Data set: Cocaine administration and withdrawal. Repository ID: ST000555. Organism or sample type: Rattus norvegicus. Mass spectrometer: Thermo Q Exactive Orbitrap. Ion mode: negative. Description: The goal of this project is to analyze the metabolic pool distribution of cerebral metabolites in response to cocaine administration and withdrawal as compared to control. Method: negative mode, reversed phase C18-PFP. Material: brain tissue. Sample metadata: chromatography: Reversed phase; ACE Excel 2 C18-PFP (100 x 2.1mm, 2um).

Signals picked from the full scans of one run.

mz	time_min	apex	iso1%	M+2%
564.0	2.05	9.2e3	-	-
425.3	2.05	6.4e3	-	-
877.1	2.05	6.0e3	55	-
622.2	2.05	5.9e3	33	-
540.3	2.06	2.2e4	23	21
728.6	2.06	1.9e4	25	13
182.1	2.06	1.8e4	-	-
337.1	2.06	1.0e4	-	-
257.4	2.06	9.3e3	-	-
616.2	2.06	9.3e3	-	-
429.3	2.06	5.7e3	-	-
502.1	2.06	2.2e4	25	13
315.2	2.06	1.3e4	24	24
545.5	2.06	1.0e4	-	-
129.0	2.06	9.8e3	-	-
680.3	2.07	3.4e4	42	-
549.2	2.07	2.4e4	38	-
455.3	2.07	2.0e4	-	-
420.3	2.07	6.2e3	28	-
395.2	2.08	3.0e4	-	-
221.1	2.08	1.3e4	-	-
584.0	2.08	1.2e4	34	18
201.1	2.08	8.2e3	-	-
446.3	2.08	6.4e3	-	-
800.4	2.09	8.8e3	-	-
434.1	2.09	8.0e3	-	-
737.7	2.09	6.2e3	-	-
726.1	2.09	6.0e3	-	-
995.5	2.09	5.8e3	-	-
864.0	2.10	2.3e4	47	-
399.1	2.10	1.6e4	-	-
514.3	2.10	1.2e4	-	-
653.0	2.10	3.8e4	44	-
212.0	2.10	3.8e4	17	10
363.1	2.10	2.4e4	22	-
260.1	2.10	1.9e4	-	-
537.2	2.10	1.7e4	-	-
539.1	2.10	1.6e4	-	-
675.2	2.10	1.6e4	39	-
236.1	2.10	1.4e4	-	-
538.3	2.10	1.1e4	-	-
632.3	2.10	9.5e3	-	-
677.2	2.10	9.4e3	55	-
267.2	2.10	9.2e3	-	-
164.0	2.10	6.7e3	-	-
424.1	2.10	6.3e3	-	-
615.0	2.11	7.1e3	-	-
576.2	2.12	2.9e4	33	25
288.2	2.12	2.8e4	21	10
845.1	2.12	2.1e4	-	-
569.1	2.12	1.4e4	-	-
705.2	2.12	8.8e3	70	-
707.4	2.12	8.5e3	-	-
616.2	2.12	7.6e3	-	-
617.3	2.12	6.6e3	-	-
558.3	2.12	6.2e3	-	-
933.9	2.12	6.1e3	-	-
735.0	2.13	2.1e4	-	-
682.3	2.13	2.1e4	-	-
758.9	2.13	1.0e4	-	-
755.3	2.13	7.0e3	-	-
833.1	2.13	6.0e3	-	-
598.0	2.13	1.6e4	34	-
737.3	2.13	1.5e4	42	-
624.0	2.13	1.5e4	35	-
874.2	2.13	1.2e4	-	-
921.1	2.13	8.6e3	78	-
372.2	2.13	8.5e3	-	-
371.3	2.13	7.9e3	-	-
844.6	2.13	7.8e3	-	-
813.0	2.13	5.7e3	-	-
796.0	2.14	3.3e4	-	-
726.9	2.14	3.1e4	32	-
945.0	2.14	2.6e4	37	27
392.1	2.14	2.1e4	39	-
752.9	2.14	2.0e4	-	-
798.1	2.14	1.4e4	56	-
794.8	2.14	1.1e4	-	-
711.4	2.14	1.1e4	-	-
801.3	2.14	9.1e3	-	-
394.3	2.14	9.1e3	-	-
758.6	2.14	8.9e3	-	-
920.2	2.14	8.9e3	-	-
882.5	2.14	8.3e3	-	-
439.3	2.15	3.7e4	30	9
648.3	2.15	3.7e4	66	25
603.9	2.15	2.9e4	-	-
859.2	2.15	2.9e4	-	-
254.0	2.15	1.8e4	-	-
454.1	2.15	1.7e4	-	-
587.4	2.15	1.3e4	-	-
751.1	2.15	1.3e4	-	-
297.0	2.15	1.3e4	-	-
772.5	2.15	1.0e4	69	-
524.1	2.15	8.5e3	-	-
504.3	2.15	7.1e3	-	-
960.9	2.15	7.1e3	-	-
626.0	2.15	6.9e3	60	-
315.2	2.15	6.7e3	-	-
671.7	2.15	6.4e3	-	-
557.4	2.15	6.3e3	-	-
692.2	2.15	6.0e3	-	-
471.2	2.15	5.8e3	-	-
563.2	2.15	1.5e4	-	-
647.3	2.15	1.4e4	-	-
335.2	2.15	1.2e4	35	-
231.2	2.15	1.2e4	16	-
664.3	2.15	1.1e4	44	-
603.1	2.15	1.0e4	-	-
858.2	2.15	9.6e3	-	-
588.2	2.15	9.5e3	43	29
954.0	2.15	9.5e3	-	-
306.2	2.15	9.4e3	-	-
522.3	2.15	8.2e3	-	-
474.3	2.15	8.0e3	38	-
743.9	2.15	7.5e3	60	-
943.8	2.15	7.3e3	-	-
761.2	2.15	7.0e3	-	-
321.1	2.15	6.9e3	-	-
894.2	2.15	6.7e3	-	-
952.9	2.15	6.7e3	-	-
663.0	2.15	6.2e3	-	-
693.0	2.15	6.1e3	-	-
837.3	2.15	5.7e3	83	-
731.3	2.16	3.2e4	65	-
253.1	2.16	2.9e4	-	-
434.3	2.16	2.9e4	31	12
638.4	2.16	2.7e4	59	-
644.4	2.16	2.4e4	-	-
559.1	2.16	1.6e4	-	-
438.2	2.16	1.4e4	-	-
864.5	2.16	1.3e4	-	-
850.3	2.16	1.3e4	-	-
854.5	2.16	1.3e4	-	-
696.3	2.16	1.3e4	-	-
853.6	2.16	1.2e4	-	-
827.5	2.16	9.9e3	-	-
388.2	2.16	8.6e3	-	-
600.5	2.16	8.5e3	-	-
786.0	2.16	8.4e3	-	-
667.3	2.16	8.2e3	-	-
769.3	2.16	7.8e3	-	-
729.1	2.16	7.3e3	-	-
701.3	2.16	6.5e3	-	-
583.3	2.16	5.7e3	-	-
790.5	2.16	5.7e3	-	-
568.3	2.17	3.6e4	-	-
275.1	2.17	2.1e4	-	-
844.3	2.17	1.7e4	-	-
637.5	2.17	1.7e4	-	-
705.3	2.17	1.3e4	-	-
640.5	2.17	1.2e4	63	-
206.2	2.17	1.1e4	-	-
856.1	2.17	1.1e4	66	-
593.3	2.17	1.1e4	-	-
591.2	2.17	1.0e4	-	-
846.3	2.17	9.9e3	37	-
810.8	2.17	9.7e3	-	-
793.1	2.17	9.3e3	-	-
864.0	2.17	8.4e3	-	-
433.3	2.17	8.0e3	-	-
314.2	2.17	7.4e3	-	-
883.6	2.17	7.2e3	-	-
889.3	2.17	7.0e3	-	-
617.1	2.17	6.9e3	-	-
869.3	2.17	6.9e3	57	-
868.1	2.17	6.8e3	-	-
688.9	2.17	6.8e3	-	-
179.1	2.17	6.6e3	-	-
719.5	2.17	5.8e3	-	-
709.9	2.17	5.7e3	-	-
721.6	2.17	2.9e4	-	-
248.8	2.17	2.5e4	-	-
178.1	2.17	2.4e4	-	-
349.2	2.17	2.1e4	34	19
855.8	2.17	1.4e4	52	-
651.3	2.17	1.2e4	-	-
884.3	2.17	1.2e4	71	-
636.3	2.17	1.1e4	-	-
998.6	2.17	1.0e4	64	-
528.2	2.17	9.9e3	-	-
316.2	2.17	9.5e3	30	-
302.2	2.17	9.4e3	29	-
673.2	2.17	9.1e3	-	-
671.1	2.17	8.8e3	-	-
672.1	2.17	8.6e3	-	-
646.4	2.17	8.3e3	-	-
116.1	2.17	8.2e3	-	-
925.1	2.17	8.1e3	-	-
783.2	2.17	7.7e3	44	-
403.1	2.17	7.7e3	-	-
529.2	2.17	7.5e3	-	-
656.1	2.17	7.5e3	-	-
756.2	2.17	7.4e3	75	-
485.3	2.17	7.3e3	-	-
983.4	2.17	6.7e3	-	-
996.4	2.17	6.5e3	-	-
674.2	2.17	6.5e3	64	-
891.2	2.17	6.0e3	-	-
516.2	2.17	5.8e3	-	-
657.3	2.17	5.7e3	-	-
551.2	2.18	3.5e4	39	15
630.8	2.18	2.9e4	-	-
445.2	2.18	2.0e4	35	-
301.0	2.18	1.6e4	-	-
384.1	2.18	1.1e4	-	-
860.3	2.18	1.0e4	70	-
804.4	2.18	9.4e3	-	-
695.4	2.18	9.4e3	-	-
655.4	2.18	8.9e3	-	-
630.1	2.18	8.7e3	-	-
897.2	2.18	8.1e3	-	-
376.2	2.18	8.1e3	39	-
582.2	2.18	7.7e3	-	-
520.3	2.18	7.4e3	-	-
669.2	2.18	6.9e3	-	-
467.3	2.18	6.5e3	-	-
680.2	2.18	6.1e3	-	-
192.2	2.18	6.1e3	-	-
720.6	2.18	6.0e3	-	-
241.2	2.19	3.0e4	21	22
505.1	2.19	1.4e4	38	-
463.2	2.19	1.0e4	-	-
933.1	2.19	7.9e3	-	-
464.1	2.19	7.8e3	-	-
741.1	2.19	7.2e3	-	-
655.1	2.19	7.1e3	-	-
653.2	2.19	6.7e3	-	-
985.7	2.19	6.6e3	-	-
580.2	2.19	6.2e3	-	-
420.3	2.19	2.1e4	27	-
904.7	2.19	1.3e4	64	-
694.4	2.19	9.5e3	-	-
926.4	2.19	9.2e3	86	-
265.2	2.19	7.1e3	-	-
288.1	2.20	1.8e4	18	-
458.1	2.20	1.7e4	-	-
276.1	2.21	5.9e3	-	-
728.3	2.21	5.7e3	-	-
654.0	2.22	1.6e4	-	-
841.2	2.22	1.1e4	-	-
854.0	2.22	8.0e3	-	-
454.2	2.22	7.3e3	-	-
879.3	2.22	7.2e3	50	-
735.2	2.22	1.5e4	-	-
378.2	2.22	1.3e4	-	-
297.1	2.22	8.4e3	-	-
720.0	2.22	7.5e3	-	-
227.2	2.22	7.2e3	-	-
584.2	2.22	5.8e3	-	-
416.1	2.23	3.0e4	-	-
461.2	2.23	9.8e3	41	-
662.2	2.23	6.3e3	56	-
651.1	2.24	3.5e4	24	-
607.2	2.24	1.7e4	-	-
606.1	2.24	1.3e4	-	-
608.0	2.25	3.6e4	-	-
732.1	2.25	2.8e4	-	-
358.1	2.25	2.7e4	-	-
733.1	2.25	2.4e4	-	-
782.4	2.25	1.2e4	-	-
373.2	2.25	8.6e3	-	-
368.2	2.25	8.2e3	-	-
941.8	2.25	8.0e3	-	-
940.9	2.25	7.9e3	-	-
414.2	2.25	7.8e3	-	-
744.4	2.25	6.3e3	-	-
717.0	2.25	6.1e3	-	-
367.1	2.26	1.6e4	-	-
783.3	2.26	1.0e4	-	-
498.5	2.26	8.9e3	-	-
521.3	2.26	7.8e3	35	-
192.0	2.26	2.2e4	-	-
455.2	2.26	2.0e4	28	-
176.1	2.26	1.9e4	-	-
282.2	2.26	1.6e4	-	-
782.7	2.26	1.6e4	-	-
411.2	2.26	1.0e4	-	-
172.1	2.26	8.8e3	-	-
352.2	2.26	7.5e3	-	-
271.2	2.26	7.4e3	-	-
712.6	2.27	2.2e4	38	17
592.2	2.27	6.3e3	55	-
614.4	2.27	6.0e3	-	-
784.1	2.28	2.1e4	35	16
750.3	2.28	9.4e3	41	-
900.3	2.28	7.2e3	47	-
810.5	2.28	6.1e3	-	-
423.2	2.29	3.0e4	28	20
450.2	2.29	2.9e4	29	12
389.0	2.29	2.8e4	35	11
397.3	2.29	8.6e3	-	-
188.1	2.29	7.1e3	-	-
269.3	2.29	6.5e3	-	-
388.3	2.29	5.9e3	-	-
682.1	2.30	1.2e4	-	-
827.0	2.30	8.8e3	-	-
806.4	2.30	8.2e3	44	-
384.1	2.30	7.4e3	-	-
396.3	2.30	7.3e3	-	-
550.3	2.31	3.7e4	31	-
299.0	2.31	9.9e3	-	-
506.1	2.31	8.6e3	-	-
837.3	2.31	7.4e3	-	-
511.2	2.31	7.2e3	-	-
800.9	2.31	6.1e3	-	-
287.1	2.31	5.8e3	-	-
658.0	2.32	1.1e4	31	-
376.2	2.32	1.0e4	-	-
717.1	2.32	8.8e3	-	-
398.2	2.32	8.4e3	-	-
253.1	2.32	8.4e3	-	-
720.5	2.32	8.2e3	-	-
506.2	2.32	7.7e3	-	-
543.7	2.32	7.0e3	-	-
680.2	2.32	6.5e3	-	-
662.2	2.32	6.2e3	-	-
538.2	2.32	6.0e3	-	-
906.9	2.32	5.9e3	-	-
258.1	2.33	2.6e4	22	-
358.1	2.33	1.8e4	-	-
233.1	2.33	1.7e4	-	-
847.2	2.33	1.0e4	86	-
265.3	2.33	5.7e3	-	-
668.2	2.34	8.9e3	-	-
694.1	2.34	7.7e3	35	-
418.3	2.34	6.8e3	-	-
715.1	2.34	1.4e4	30	-
221.1	2.34	6.9e3	-	-
748.9	2.35	7.7e3	-	-
477.3	2.35	7.6e3	44	-
666.2	2.35	7.4e3	64	-
715.4	2.35	6.7e3	61	-
393.2	2.35	6.4e3	-	-
122.0	2.36	3.7e4	11	-
248.1	2.36	3.2e4	20	9
892.2	2.36	7.0e3	81	-
473.2	2.36	5.7e3	-	-
718.3	2.37	1.5e4	-	-
719.1	2.37	1.2e4	-	-
330.2	2.37	9.8e3	26	-
310.2	2.37	9.0e3	-	-
796.6	2.37	7.9e3	-	-
394.2	2.37	7.4e3	38	-
795.8	2.37	7.3e3	-	-
204.1	2.37	7.0e3	-	-
971.1	2.37	6.4e3	82	-
845.2	2.37	5.9e3	-	-
707.0	2.37	5.7e3	-	-
272.1	2.38	1.4e4	-	-
468.1	2.38	1.3e4	-	-
484.2	2.38	6.6e3	-	-
750.5	2.38	5.9e3	-	-
766.1	2.38	3.3e4	-	-
765.5	2.38	3.1e4	-	-
389.1	2.38	2.6e4	25	13
383.3	2.38	8.8e3	-	-
325.2	2.38	6.7e3	-	-
354.1	2.39	3.2e4	17	-
269.1	2.39	3.1e4	24	-
466.2	2.39	1.6e4	31	-
326.2	2.39	1.3e4	-	-
648.2	2.39	1.1e4	39	-
458.1	2.40	9.4e3	-	-
874.0	2.40	6.1e3	55	-
463.3	2.41	2.9e4	20	15
814.5	2.41	2.4e4	52	-
572.2	2.41	1.6e4	39	-
729.2	2.41	1.1e4	-	-
370.2	2.41	1.1e4	-	-
260.1	2.42	2.1e4	-	-
862.7	2.42	9.2e3	-	-
862.0	2.42	1.1e4	-	-
952.3	2.42	8.6e3	-	-
947.3	2.42	8.2e3	-	-
192.1	2.43	1.9e4	-	-
801.4	2.43	1.4e4	64	20
288.1	2.43	1.3e4	-	-
327.1	2.43	9.0e3	-	-
948.1	2.43	7.9e3	-	-
165.0	2.43	7.5e3	-	-
314.2	2.43	6.2e3	-	-
580.2	2.43	6.1e3	41	-
456.0	2.44	7.6e3	-	-
485.2	2.44	6.2e3	-	-
253.1	2.44	6.0e3	-	-
261.2	2.45	8.9e3	-	-
891.6	2.45	6.9e3	36	-
939.4	2.45	5.8e3	55	-
275.2	2.46	2.5e4	15	-
549.2	2.46	8.3e3	-	-
903.7	2.46	7.0e3	59	-
951.1	2.46	6.2e3	-	-
578.2	2.46	9.4e3	52	-
468.0	2.46	8.1e3	35	-
831.5	2.46	7.9e3	59	-
457.1	2.46	5.6e3	-	-
351.1	2.47	1.0e4	36	19
446.2	2.47	1.0e4	31	-
958.2	2.47	6.0e3	-	-
